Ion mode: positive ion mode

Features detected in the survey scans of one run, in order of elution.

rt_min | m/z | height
3.26 | 411.005 | 1.0e4
3.26 | 641.319 | 7.1e3
3.26 | 367.041 | 6.4e3
3.26 | 389.025 | 4.7e3
3.26 | 633.837 | 4.0e3
3.26 | 200.036 | 4.0e3
3.26 | 695.759 | 3.3e3
3.26 | 341.046 | 3.2e3
3.26 | 691.855 | 3.2e3
3.26 | 688.360 | 3.1e3
3.26 | 259.203 | 2.2e4
3.26 | 622.348 | 1.6e4
3.26 | 427.884 | 6.7e3
3.26 | 696.161 | 3.2e3
3.27 | 203.063 | 9.2e3
3.27 | 567.296 | 4.4e3
3.27 | 666.347 | 8.1e3
3.27 | 696.361 | 3.1e3
3.27 | 457.215 | 3.1e3
3.28 | 231.907 | 5.9e3
3.28 | 149.044 | 4.6e3
3.28 | 134.117 | 3.8e3
3.29 | 631.088 | 7.5e3
3.29 | 641.810 | 4.7e3
3.29 | 257.979 | 4.2e3
3.29 | 841.110 | 3.8e3
3.29 | 640.826 | 3.5e3
3.29 | 480.282 | 3.1e3
3.30 | 631.339 | 9.8e3
3.30 | 215.092 | 4.1e3
3.30 | 315.078 | 4.5e3
3.31 | 406.653 | 3.5e3
3.32 | 766.855 | 1.1e4
3.32 | 767.013 | 8.1e3
3.32 | 712.370 | 6.1e3
3.32 | 656.833 | 4.6e3
3.32 | 906.288 | 4.3e3
3.32 | 767.163 | 3.9e3
3.32 | 218.974 | 3.6e3
3.32 | 714.729 | 1.3e4
3.32 | 830.598 | 1.1e4
3.32 | 906.100 | 9.1e3
3.32 | 714.895 | 9.0e3
3.32 | 830.760 | 8.1e3
3.32 | 996.509 | 6.9e3
3.32 | 774.694 | 5.5e3
3.32 | 714.281 | 5.1e3
3.32 | 725.030 | 4.7e3
3.32 | 803.190 | 4.6e3
3.32 | 869.819 | 3.8e3
3.32 | 662.746 | 3.8e3
3.32 | 666.855 | 3.2e3
3.33 | 849.860 | 1.7e4
3.33 | 779.616 | 1.5e4
3.33 | 939.519 | 1.4e4
3.33 | 247.086 | 1.4e4
3.33 | 857.368 | 1.3e4
3.33 | 944.066 | 1.3e4
3.33 | 651.444 | 1.2e4
3.33 | 905.920 | 1.1e4
3.33 | 712.224 | 1.0e4
3.33 | 857.573 | 1.0e4
3.33 | 713.951 | 9.4e3
3.33 | 940.512 | 8.4e3
3.33 | 952.408 | 7.4e3
3.33 | 944.397 | 7.4e3
3.33 | 851.956 | 7.4e3
3.33 | 996.609 | 6.8e3
3.33 | 942.296 | 6.7e3
3.33 | 803.061 | 5.8e3
3.33 | 943.843 | 5.6e3
3.33 | 642.659 | 5.4e3
3.33 | 952.849 | 5.4e3
3.33 | 756.030 | 5.0e3
3.33 | 940.629 | 5.0e3
3.33 | 852.161 | 4.9e3
3.33 | 853.552 | 4.9e3
3.33 | 755.857 | 4.2e3
3.33 | 781.412 | 4.0e3
3.33 | 946.402 | 4.0e3
3.33 | 453.721 | 3.8e3
3.33 | 907.422 | 3.7e3
3.33 | 651.600 | 3.6e3
3.33 | 818.945 | 3.6e3
3.33 | 724.849 | 3.4e3
3.33 | 758.570 | 3.2e3
3.33 | 870.012 | 3.2e3
3.33 | 948.504 | 3.1e3
3.33 | 846.570 | 1.8e4
3.33 | 772.693 | 1.5e4
3.33 | 591.644 | 1.4e4
3.33 | 766.781 | 1.4e4
3.33 | 779.525 | 1.2e4
3.33 | 848.166 | 1.1e4
3.33 | 850.068 | 1.1e4
3.33 | 779.700 | 1.1e4
3.33 | 771.150 | 1.0e4
3.33 | 846.674 | 9.1e3
3.33 | 944.408 | 8.3e3
3.33 | 664.743 | 7.8e3
3.33 | 714.170 | 7.1e3
3.33 | 852.065 | 6.9e3
3.33 | 942.520 | 6.7e3
3.33 | 604.770 | 6.2e3
3.33 | 942.634 | 5.4e3
3.33 | 852.261 | 5.1e3
3.33 | 802.943 | 4.9e3
3.33 | 907.024 | 4.5e3
3.33 | 946.625 | 4.4e3
3.33 | 848.570 | 4.4e3
3.33 | 952.296 | 4.0e3
3.33 | 776.146 | 4.0e3
3.33 | 906.822 | 4.0e3
3.33 | 819.348 | 3.9e3
3.33 | 780.064 | 3.7e3
3.33 | 906.457 | 3.3e3
3.33 | 942.734 | 3.3e3
3.33 | 861.267 | 3.3e3
3.33 | 803.311 | 3.2e3
3.34 | 769.791 | 1.2e4
3.34 | 848.267 | 1.0e4
3.34 | 772.878 | 9.6e3
3.34 | 611.978 | 8.6e3
3.34 | 850.167 | 7.7e3
3.34 | 713.725 | 5.1e3
3.34 | 858.807 | 5.0e3
3.34 | 996.806 | 4.5e3
3.34 | 762.382 | 4.0e3
3.34 | 948.622 | 3.6e3
3.34 | 943.951 | 9.9e3
3.34 | 779.790 | 9.8e3
3.34 | 848.365 | 8.8e3
3.34 | 715.509 | 7.7e3
3.34 | 858.614 | 5.8e3
3.34 | 642.764 | 4.5e3
3.35 | 895.425 | 1.4e4
3.35 | 746.351 | 1.2e4
3.35 | 896.024 | 9.1e3
3.35 | 858.410 | 8.1e3
3.35 | 858.209 | 7.2e3
3.35 | 715.344 | 6.1e3
3.35 | 903.014 | 5.2e3
3.35 | 895.211 | 4.2e3
3.35 | 598.311 | 3.5e3
3.35 | 903.612 | 3.1e3
3.35 | 240.150 | 1.8e4
3.35 | 895.622 | 1.5e4
3.35 | 746.523 | 1.5e4
3.35 | 895.828 | 1.2e4
3.35 | 896.225 | 6.1e3
3.35 | 848.469 | 6.0e3
3.35 | 946.735 | 5.2e3
3.35 | 752.854 | 4.8e3
3.35 | 723.387 | 4.4e3
3.35 | 603.284 | 4.3e3
3.35 | 944.734 | 3.9e3
3.35 | 952.859 | 3.8e3
3.35 | 903.421 | 3.7e3
3.35 | 516.543 | 3.1e3
3.36 | 738.141 | 1.1e4
3.36 | 746.851 | 8.2e3
3.36 | 737.890 | 7.2e3
3.36 | 536.280 | 6.4e3
3.36 | 870.413 | 5.9e3
3.36 | 724.999 | 5.2e3
3.36 | 747.375 | 4.3e3
3.36 | 747.622 | 3.7e3
3.36 | 703.271 | 6.4e3
3.36 | 527.705 | 6.3e3
3.36 | 690.622 | 5.9e3
3.36 | 870.008 | 5.4e3
3.36 | 725.175 | 5.3e3
3.36 | 527.954 | 5.2e3
3.36 | 725.346 | 4.8e3
3.37 | 870.212 | 5.1e3
3.37 | 563.766 | 4.5e3
3.37 | 948.068 | 3.7e3
3.37 | 653.893 | 3.6e3
3.37 | 218.974 | 3.2e3
3.37 | 942.893 | 8.2e3
3.37 | 641.585 | 6.2e3
3.37 | 641.917 | 3.4e3
3.38 | 950.950 | 4.0e3
3.38 | 341.131 | 3.6e3
3.38 | 610.544 | 3.6e3
3.38 | 697.670 | 5.0e3
3.38 | 730.725 | 3.9e3
3.38 | 257.979 | 3.8e3
3.39 | 830.455 | 1.3e4
3.39 | 272.933 | 7.1e3
3.39 | 922.727 | 6.9e3
3.39 | 797.437 | 3.6e3
3.39 | 725.560 | 3.3e3
3.39 | 932.341 | 3.1e3
3.39 | 991.377 | 1.7e4
3.39 | 922.617 | 9.5e3
3.39 | 830.665 | 9.2e3
3.39 | 922.503 | 8.3e3
3.39 | 922.948 | 4.7e3
3.39 | 991.745 | 3.8e3
3.39 | 923.060 | 3.1e3
3.40 | 991.251 | 1.7e4
3.40 | 830.358 | 1.2e4
3.40 | 922.841 | 5.7e3
3.40 | 809.920 | 3.7e3
3.41 | 755.419 | 4.1e3
3.41 | 997.372 | 3.1e3
3.41 | 759.037 | 3.1e3
3.41 | 991.622 | 5.6e3
3.41 | 650.005 | 3.9e3
3.42 | 922.286 | 3.8e3
3.42 | 922.964 | 3.2e3
3.42 | 718.578 | 3.1e3
3.42 | 388.192 | 2.3e4
3.43 | 203.063 | 1.3e4
3.43 | 817.186 | 3.3e3
3.43 | 940.303 | 3.3e3
3.43 | 842.800 | 7.8e3
3.43 | 873.942 | 5.0e3
3.43 | 805.389 | 4.9e3
3.43 | 805.183 | 4.2e3
3.44 | 843.001 | 5.3e3
3.44 | 704.569 | 3.8e3
3.44 | 645.755 | 3.1e3
3.44 | 255.945 | 1.2e4
3.45 | 704.368 | 4.5e3
3.45 | 257.979 | 3.8e3
3.45 | 860.445 | 3.4e3
3.45 | 676.179 | 3.1e3
3.45 | 237.002 | 4.7e3
3.45 | 721.183 | 4.4e3
3.45 | 721.295 | 4.0e3
3.45 | 811.331 | 3.1e3
3.46 | 545.643 | 6.0e3
3.46 | 615.901 | 4.8e3
3.46 | 817.950 | 3.6e3
3.46 | 650.975 | 3.5e3
3.46 | 615.498 | 3.4e3
3.46 | 765.372 | 3.3e3
3.46 | 616.104 | 3.1e3
3.46 | 546.319 | 3.1e3
3.46 | 615.698 | 4.6e3
3.47 | 724.074 | 1.1e4
3.47 | 678.753 | 9.7e3
3.47 | 835.150 | 2.2e4
3.47 | 723.935 | 2.0e4
3.47 | 904.497 | 1.7e4
3.47 | 904.659 | 1.4e4
3.47 | 573.277 | 9.7e3
3.47 | 592.254 | 8.1e3
3.47 | 395.172 | 7.9e3
3.47 | 837.854 | 4.2e3
3.47 | 759.569 | 3.3e3
3.47 | 907.035 | 3.1e3
3.48 | 835.308 | 1.1e4
3.48 | 904.826 | 5.8e3
3.48 | 755.695 | 3.9e3
3.48 | 755.860 | 3.1e3
3.48 | 229.142 | 8.6e3
3.48 | 304.247 | 7.6e3
3.48 | 778.354 | 3.5e3
3.48 | 720.791 | 3.1e3
3.49 | 126.994 | 3.4e3
3.49 | 262.073 | 4.7e3
3.49 | 769.243 | 3.1e3
3.50 | 231.907 | 6.0e3
3.50 | 218.977 | 3.5e3
3.50 | 331.209 | 8.5e3
3.51 | 61.008 | 4.1e3
3.51 | 98.985 | 4.0e3
3.52 | 316.055 | 1.8e4
3.52 | 198.940 | 1.8e4
3.52 | 188.919 | 1.4e4
3.52 | 273.953 | 5.8e3
3.52 | 216.951 | 3.7e3
3.52 | 748.394 | 3.8e3
3.52 | 126.990 | 3.6e3
3.53 | 690.048 | 1.9e4
3.53 | 690.381 | 1.2e4
3.53 | 828.053 | 1.2e4
3.53 | 827.652 | 8.6e3
3.53 | 828.252 | 7.4e3
3.53 | 675.544 | 6.7e3
3.53 | 827.449 | 5.7e3
3.53 | 703.578 | 5.3e3
3.53 | 520.247 | 5.3e3
3.53 | 828.451 | 4.9e3
3.53 | 257.979 | 3.9e3
3.53 | 689.880 | 1.4e4
3.53 | 827.852 | 1.3e4
3.53 | 689.716 | 6.5e3
3.53 | 675.372 | 5.5e3
3.53 | 696.360 | 4.4e3
3.53 | 787.422 | 3.1e3
3.54 | 609.560 | 3.1e3
3.54 | 272.933 | 7.3e3
3.54 | 193.130 | 3.6e3
3.54 | 786.604 | 3.1e3
3.55 | 712.385 | 6.7e3
3.55 | 894.881 | 3.1e3
3.56 | 678.774 | 1.3e4
3.56 | 678.575 | 1.3e4
3.56 | 847.964 | 1.0e4
3.56 | 848.216 | 8.9e3
3.56 | 678.973 | 8.8e3
3.56 | 678.372 | 8.3e3
3.56 | 847.715 | 5.0e3
3.56 | 679.175 | 4.5e3
3.56 | 686.163 | 4.4e3
3.56 | 686.360 | 4.0e3
3.56 | 648.765 | 1.5e4
3.56 | 629.790 | 5.9e3
3.57 | 779.402 | 5.8e3
3.57 | 877.956 | 3.6e3
3.57 | 689.709 | 3.5e3
3.57 | 690.557 | 3.9e3
3.57 | 737.346 | 3.1e3
3.58 | 81.521 | 1.2e4
3.58 | 218.974 | 3.3e3
3.59 | 640.981 | 4.9e3
3.60 | 707.873 | 1.1e4
3.60 | 613.343 | 2.2e4
3.60 | 725.846 | 1.1e4
3.60 | 489.557 | 7.3e3
3.60 | 717.862 | 7.0e3
3.60 | 471.580 | 6.9e3
3.60 | 698.382 | 4.0e3
3.60 | 563.807 | 3.1e3
3.61 | 733.823 | 7.0e3
3.61 | 998.503 | 4.5e3
3.61 | 607.553 | 1.3e4
3.61 | 607.300 | 1.1e4
3.61 | 809.398 | 6.3e3
3.61 | 236.168 | 5.6e3
3.61 | 617.040 | 4.2e3
3.61 | 894.653 | 3.8e3
3.62 | 118.065 | 8.4e3
3.62 | 295.047 | 4.3e3
3.62 | 149.058 | 1.3e4
3.63 | 504.791 | 4.1e3
3.63 | 504.536 | 3.9e3
3.63 | 672.712 | 3.8e3
3.63 | 861.425 | 1.2e4
3.63 | 656.060 | 8.6e3
3.63 | 233.202 | 7.6e3
3.63 | 655.815 | 5.3e3
3.63 | 525.051 | 5.1e3
3.63 | 525.249 | 5.0e3
3.63 | 312.151 | 4.7e3
3.63 | 524.851 | 3.7e3
3.63 | 126.990 | 3.4e3
3.64 | 456.187 | 5.9e3
3.64 | 789.419 | 3.5e3
3.65 | 788.931 | 6.4e3
3.65 | 703.681 | 5.1e3
3.65 | 208.943 | 4.7e3
3.65 | 716.328 | 4.3e3
3.65 | 759.575 | 3.9e3
3.65 | 278.027 | 3.1e3
3.65 | 331.205 | 9.7e3
3.65 | 789.177 | 4.9e3
3.65 | 234.203 | 4.1e3
3.65 | 199.187 | 4.1e3
3.66 | 371.265 | 4.2e3
3.66 | 255.010 | 3.3e3
3.67 | 236.999 | 5.0e3
3.67 | 959.121 | 3.1e3
3.67 | 798.934 | 5.7e3
3.67 | 737.232 | 4.6e3
3.67 | 218.151 | 4.2e3
3.67 | 958.728 | 4.0e3
3.67 | 704.581 | 3.3e3
3.68 | 799.104 | 7.3e3
3.68 | 737.399 | 7.3e3
3.68 | 884.879 | 7.1e3
3.68 | 884.683 | 6.4e3
3.68 | 884.479 | 5.7e3
3.68 | 958.924 | 3.9e3
3.68 | 885.079 | 3.8e3
3.68 | 231.907 | 5.6e3
3.69 | 743.728 | 3.2e3
3.69 | 703.579 | 5.3e3
3.70 | 257.975 | 3.8e3
3.71 | 950.679 | 3.8e3
3.71 | 960.419 | 3.2e3
3.72 | 960.173 | 3.5e3
3.72 | 147.037 | 3.3e3
3.73 | 595.346 | 4.6e3
3.73 | 725.559 | 4.5e3
3.74 | 218.977 | 3.1e3
3.75 | 337.225 | 3.6e3
3.75 | 784.586 | 5.4e3
3.76 | 740.033 | 5.8e3
3.76 | 326.085 | 4.5e3
3.76 | 759.573 | 4.4e3
3.77 | 772.912 | 3.4e3
3.77 | 773.661 | 3.1e3
3.77 | 914.294 | 2.4e4
3.77 | 761.745 | 2.2e4
3.77 | 913.893 | 2.0e4
